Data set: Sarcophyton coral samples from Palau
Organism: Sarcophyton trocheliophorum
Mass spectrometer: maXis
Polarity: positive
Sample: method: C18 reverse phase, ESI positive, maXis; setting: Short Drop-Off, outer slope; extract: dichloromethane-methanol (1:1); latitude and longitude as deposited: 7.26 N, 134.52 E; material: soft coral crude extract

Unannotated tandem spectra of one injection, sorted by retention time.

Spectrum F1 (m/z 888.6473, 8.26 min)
strong (>30%): 888.6473 104.0765 701.6095 184.0518
medium (5-30%): 482.3585 870.6326 702.6162 510.3867 511.3862 520.5076 375.2818 886.6280 703.6210 518.4926

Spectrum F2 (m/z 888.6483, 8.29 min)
strong (>30%): 888.6475 104.0766 701.6110 482.3636 702.6157 510.3894
medium (5-30%): 184.0514 886.6201 375.2792 870.6395 703.6201 871.6364 483.3642 518.4918

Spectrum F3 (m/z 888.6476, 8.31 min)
strong (>30%): 888.6501 104.0769 701.6096
medium (5-30%): 482.3553 510.3880 184.0531 702.6078 886.6245 511.3896 375.2854 520.5012 870.6415 572.3434 703.6157

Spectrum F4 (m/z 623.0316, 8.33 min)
strong (>30%): 623.0316 540.0037 477.9853
medium (5-30%): 558.0148 475.9901 393.9630 455.9825 415.9664 413.9713 541.0075 331.9435 351.9504 457.9785 289.9307

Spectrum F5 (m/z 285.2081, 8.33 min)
strong (>30%): 149.0712 285.2086 105.0406 121.0731 159.0925
medium (5-30%): 119.0568 145.0760 157.0782 131.0581 161.0748 107.0566 135.0548 93.0372 133.0752

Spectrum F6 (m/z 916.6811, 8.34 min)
strong (>30%): 916.6846 510.3887 104.0763
medium (5-30%): 184.0519 898.6688 511.3876 548.5386 572.3455 105.0809 86.0629 549.5500 357.1921
weak (<5%): 625.2372 204.0961

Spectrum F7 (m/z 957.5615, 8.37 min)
strong (>30%): 957.5596
weak (<5%): 679.3320 681.3497 682.3503 795.5027 680.3386 184.0529 955.5499 104.0728

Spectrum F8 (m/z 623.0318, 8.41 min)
strong (>30%): 623.0312 540.0035 477.9849
medium (5-30%): 558.0149 475.9887 393.9634 455.9821 415.9663 413.9700 331.9429 541.0061 351.9501 457.9778 289.9301

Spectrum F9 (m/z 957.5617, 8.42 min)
strong (>30%): 957.5596
weak (<5%): 518.4952 681.3552 679.3254 954.7097 335.2498 680.3361 419.2543 622.0322 519.4855 233.0968 397.2208 655.3314

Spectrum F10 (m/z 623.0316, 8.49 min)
strong (>30%): 623.0322 540.0039 477.9852
medium (5-30%): 558.0149 393.9630 475.9903 455.9829 415.9671 413.9711 541.0058 331.9436 351.9503 457.9795 289.9302

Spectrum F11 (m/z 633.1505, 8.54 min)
strong (>30%): 633.1493
weak (<5%): 357.0555 487.4626 355.0619 505.4789 321.1738 355.1780 262.2423 301.0476 109.0372 225.0226 331.1798 358.0558 339.1857

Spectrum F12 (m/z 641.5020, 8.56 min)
strong (>30%): 516.4743 498.4627 517.4785 260.2223 499.4644 518.4880 520.5022
medium (5-30%): 264.2536 500.4786 502.4951 334.2956 280.2508 95.0546 262.2372

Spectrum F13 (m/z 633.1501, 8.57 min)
strong (>30%): 633.1503
medium (5-30%): 321.1712 337.1686
weak (<5%): 357.0547 631.4128 267.1667 331.1834 335.2567 197.1136 163.0498 322.1773 262.2398 487.4676 313.1665

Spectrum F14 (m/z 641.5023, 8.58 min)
strong (>30%): 516.4737 498.4645 500.4768 260.2244 499.4697
medium (5-30%): 518.4896 517.4778 334.3013 502.4930 520.5032 262.2402 264.2522 280.2537 341.2008

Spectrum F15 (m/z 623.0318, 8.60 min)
strong (>30%): 623.0318 540.0040 477.9848
medium (5-30%): 558.0153 393.9636 475.9894 455.9831 413.9706 415.9664 331.9437 541.0068 351.9506 457.9785 289.9300

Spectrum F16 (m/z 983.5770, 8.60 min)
strong (>30%): 983.5750
medium (5-30%): 681.3441
weak (<5%): 682.3495 705.3502 683.3540 706.3684 622.0221 821.5302 822.5337 360.2517 336.2497 201.1434

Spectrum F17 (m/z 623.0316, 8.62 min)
strong (>30%): 623.0317 540.0038 477.9849
medium (5-30%): 558.0148 475.9892 455.9824 393.9625 413.9707 415.9666 331.9437 541.0060 351.9502 457.9779
weak (<5%): 289.9304

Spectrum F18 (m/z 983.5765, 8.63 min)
strong (>30%): 983.5753
medium (5-30%): 681.3438
weak (<5%): 821.5210 705.3542 822.5254 707.3676 347.2561 682.3441 575.3384

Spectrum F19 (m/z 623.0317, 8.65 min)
strong (>30%): 623.0314 540.0041 477.9857
medium (5-30%): 558.0153 475.9897 393.9641 455.9824 413.9701 331.9435 415.9666 541.0066 351.9507 289.9306
weak (<5%): 457.9807

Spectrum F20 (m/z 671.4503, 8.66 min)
strong (>30%): 671.4513
medium (5-30%): 355.1793 611.4302 548.5333 530.5276 612.4340
weak (<5%): 546.5253 373.1905 356.1852 415.2067 264.2554 531.5294 262.2374 549.5415

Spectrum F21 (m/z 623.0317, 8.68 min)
strong (>30%): 623.0319 540.0042 477.9852
medium (5-30%): 558.0148 393.9634 475.9893 455.9829 413.9699 415.9663 541.0059 331.9433 351.9512 457.9775 289.9307

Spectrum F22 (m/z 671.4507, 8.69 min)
strong (>30%): 671.4498
medium (5-30%): 355.1786 611.4254 612.4388 548.5372 415.2031 546.5199 264.2533 356.1818 530.5317
weak (<5%): 547.5359 528.5172 531.5370 357.1923

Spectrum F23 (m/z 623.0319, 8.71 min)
strong (>30%): 623.0316 540.0041 477.9847
medium (5-30%): 558.0153 393.9634 475.9895 455.9828 413.9702 415.9664 541.0068 331.9435 351.9510 289.9301 457.9788

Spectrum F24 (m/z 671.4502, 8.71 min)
strong (>30%): 671.4503
medium (5-30%): 355.1803 611.4288 612.4384 415.2034 548.5389 530.5256 373.1917 264.2561 546.5198
weak (<5%): 528.5076 262.2380 308.2860 613.4430

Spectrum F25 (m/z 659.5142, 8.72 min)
strong (>30%): 657.4338 534.4851 516.4740 262.2387
medium (5-30%): 355.1777 535.4899 517.4777 369.1967 263.2403 296.2456 486.4602 341.1961 429.2284 597.4049

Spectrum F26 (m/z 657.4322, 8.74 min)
strong (>30%): 657.4338 534.4852
medium (5-30%): 516.4758 262.2390 369.1965 535.4913 429.2177 517.4761 355.1784 296.2489 370.1977 597.4110
weak (<5%): 430.2172 263.2415

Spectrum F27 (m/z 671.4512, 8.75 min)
strong (>30%): 671.4510
medium (5-30%): 548.5419 530.5344 264.2548 415.2076 355.1779 339.1835 546.5262 325.2044 262.2368 531.5272 549.5317 547.5285 669.4089

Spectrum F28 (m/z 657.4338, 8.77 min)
strong (>30%): 657.4330 516.4730 534.4863 262.2371
medium (5-30%): 369.1967 517.4734 535.4918 355.1808 639.4194 263.2421 341.1996 370.2001 655.4496 350.2947

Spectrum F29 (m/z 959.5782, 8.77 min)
strong (>30%): 959.5739
medium (5-30%): 681.3453
weak (<5%): 682.3626 135.0910 957.6200 518.4902 519.2927 797.5191 419.2511 817.4918

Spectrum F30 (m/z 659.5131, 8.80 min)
strong (>30%): 534.4838 516.4733 262.2398 657.4335 535.4893 517.4760
medium (5-30%): 486.4601 355.1774 341.1980 274.2404 296.2441 263.2436 369.1964 536.4989

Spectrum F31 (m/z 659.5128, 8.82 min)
strong (>30%): 534.4841 516.4756 262.2375 517.4784
medium (5-30%): 535.4907 657.4355 296.2479 274.2415 343.2113 355.1725 357.1993 641.5013 263.2460 297.2469

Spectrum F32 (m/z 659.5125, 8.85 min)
strong (>30%): 534.4858 516.4749 262.2396 517.4788 657.4322 535.4890
medium (5-30%): 296.2498 355.1756 339.1841 263.2426 350.2931 357.1946 343.2157 245.2140

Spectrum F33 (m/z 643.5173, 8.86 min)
strong (>30%): 518.4907 500.4779 520.5044 519.4938 262.2384 502.4926
medium (5-30%): 501.4830 264.2547 521.5103 641.4189 280.2530 263.2422 625.5046 339.1808

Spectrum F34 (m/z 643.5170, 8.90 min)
strong (>30%): 518.4901 500.4793 262.2379 501.4806 519.4937
medium (5-30%): 502.4946 280.2516 520.5047 264.2531 263.2394 503.4973 522.5238 641.4333 135.0897

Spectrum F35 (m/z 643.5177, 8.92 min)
strong (>30%): 518.4898 500.4800 262.2388 519.4943 501.4828
medium (5-30%): 280.2496 520.5025 502.4906 264.2527 263.2428 643.5087 97.0703 133.0761 641.4197

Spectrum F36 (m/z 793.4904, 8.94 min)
strong (>30%): 793.4897 184.0526
medium (5-30%): 519.2905 515.2605 146.9539 737.5378 516.2661
weak (<5%): 520.2917 185.0523 732.4933

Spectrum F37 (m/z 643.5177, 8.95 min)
strong (>30%): 518.4898 500.4792 262.2380 519.4939 501.4824
medium (5-30%): 280.2486 263.2411 520.4987 502.4879 281.2547

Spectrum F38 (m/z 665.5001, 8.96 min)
strong (>30%): 665.4996 558.4848 540.4738 147.9877
medium (5-30%): 559.4883 541.4761 538.5150 357.0986 622.0313 389.1293 129.9752 329.1063 539.5167
weak (<5%): 560.4960

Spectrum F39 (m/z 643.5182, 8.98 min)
strong (>30%): 500.4796 518.4905 262.2383 501.4823 519.4934
medium (5-30%): 280.2505 263.2417 502.4876 520.4978
weak (<5%): 334.3005 256.2496 625.5071 281.2538 245.2107

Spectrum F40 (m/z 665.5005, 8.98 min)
strong (>30%): 540.4725 558.4832 147.9886 665.4979 559.4894 541.4745
medium (5-30%): 129.9755 538.5170 622.0336 542.4788 539.5253 300.2776 560.4910 357.1026

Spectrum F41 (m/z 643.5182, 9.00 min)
strong (>30%): 500.4792 518.4905 262.2386 519.4937 501.4828
medium (5-30%): 280.2502 263.2422 502.4872 520.5002 281.2526
weak (<5%): 334.3002 119.0573

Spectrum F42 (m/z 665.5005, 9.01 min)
strong (>30%): 540.4726 558.4849 665.4996 147.9896 559.4898 541.4759
medium (5-30%): 538.5176 129.9759 622.0311 539.5226 542.4843

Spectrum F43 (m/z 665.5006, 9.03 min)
strong (>30%): 665.5004 540.4725 558.4844 147.9886 559.4894
medium (5-30%): 541.4750 538.5146 622.0278 129.9766 542.4828 539.5264
weak (<5%): 560.4828 663.4757 300.2757

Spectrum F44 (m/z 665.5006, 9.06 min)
strong (>30%): 147.9885 665.4996 558.4829 540.4736 559.4893 541.4742
medium (5-30%): 538.5159 129.9777 622.0316 539.5181 542.4797 560.4937
weak (<5%): 300.2805 148.9948

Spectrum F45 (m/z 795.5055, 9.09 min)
strong (>30%): 795.5056 184.0528
medium (5-30%): 519.2876 517.2753 520.2983
weak (<5%): 185.0585

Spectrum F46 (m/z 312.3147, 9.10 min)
strong (>30%): 312.3130
medium (5-30%): 268.2863 163.0520 119.0591 157.0783 91.0229 177.0703 237.0966 184.8686 149.0677 135.0935 209.0762 97.0745 155.0599

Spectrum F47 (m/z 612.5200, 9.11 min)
strong (>30%): 612.5201 297.1946
medium (5-30%): 84.9953 177.1416 195.1548 610.5018 144.0758 298.2001 257.2314
weak (<5%): 359.2119 121.0731 239.2238 109.0725 123.0892

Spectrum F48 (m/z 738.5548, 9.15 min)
strong (>30%): 260.2224 280.2502 558.4856 540.4745 376.3145 243.1932
medium (5-30%): 522.4653 261.2265 559.4890 278.2336 510.4690 541.4754 394.3245 494.4689

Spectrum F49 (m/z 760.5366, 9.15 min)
strong (>30%): 760.5361
medium (5-30%): 184.0533
weak (<5%): 598.4833 757.5875 599.4874 758.5985 447.2778 346.2650 480.2920 580.4673 507.1647 229.9123 743.3826 371.1708

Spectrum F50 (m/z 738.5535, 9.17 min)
strong (>30%): 260.2227 280.2503 558.4855 540.4738 243.1945 376.3118
medium (5-30%): 261.2257 522.4631 394.3247 278.2339 510.4632 541.4767 559.4908 109.0713

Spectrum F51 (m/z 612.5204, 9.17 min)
strong (>30%): 612.5199
medium (5-30%): 297.1925 84.9953 177.1414 610.5087 195.1550 298.1954
weak (<5%): 257.2328 239.2231 97.0687 144.0789 275.2440 153.1393 123.0904

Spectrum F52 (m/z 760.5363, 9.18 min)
strong (>30%): 760.5349
medium (5-30%): 184.0522
weak (<5%): 598.4869 185.0539 757.5740 758.5970 121.0723 743.4924 346.2620 507.1632 145.0755 307.1960 599.4811 413.2599

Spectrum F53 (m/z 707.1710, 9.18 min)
strong (>30%): 707.1702
weak (<5%): 301.0492 356.0603 357.0567 223.0455 430.0833 300.0478 373.0969 315.1815 355.0641 299.0518 311.2475 372.0900 313.2557

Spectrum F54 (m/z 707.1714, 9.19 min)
strong (>30%): 707.1714
weak (<5%): 361.0161 357.0634 355.0631 301.0507 705.4863 225.0510 703.5558 359.0187 365.2416 136.0592 184.8645 184.0521 315.1393

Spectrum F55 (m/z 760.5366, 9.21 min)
strong (>30%): 760.5375 184.0528
medium (5-30%): 757.5730 758.5807 185.0557 507.1646 757.5342 331.1782
weak (<5%): 346.2657 107.0561 305.2020 351.1671 447.2735 147.0910

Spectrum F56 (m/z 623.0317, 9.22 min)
strong (>30%): 623.0316 540.0038
medium (5-30%): 477.9854 558.0148 393.9633 475.9888 455.9836 413.9703 415.9655 541.0063 331.9432 351.9505 289.9294
weak (<5%): 457.9788

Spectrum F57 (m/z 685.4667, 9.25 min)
strong (>30%): 685.4659
medium (5-30%): 369.1953 429.2177
weak (<5%): 625.4443 370.1983 387.2062 430.2219 626.4489 329.2001 682.5997 683.6016 213.1088 297.1719

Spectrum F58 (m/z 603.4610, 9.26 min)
strong (>30%): 297.1733 329.2004 197.0762 213.1098 279.1593 195.0961 311.1895 171.0945
medium (5-30%): 169.0778 330.2043 347.2092 253.1420 231.1215 185.0763

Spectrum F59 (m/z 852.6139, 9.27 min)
strong (>30%): 685.4650 667.6027 668.6061 686.4711
medium (5-30%): 184.0531 687.4738 665.5847 669.6077 85.0678 428.3041 666.5905
weak (<5%): 253.2684

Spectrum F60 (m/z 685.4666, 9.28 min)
strong (>30%): 685.4665
medium (5-30%): 369.1953 429.2190 625.4449
weak (<5%): 370.1992 430.2220 626.4472 387.2054 329.1997 297.1723 213.1094 682.5997
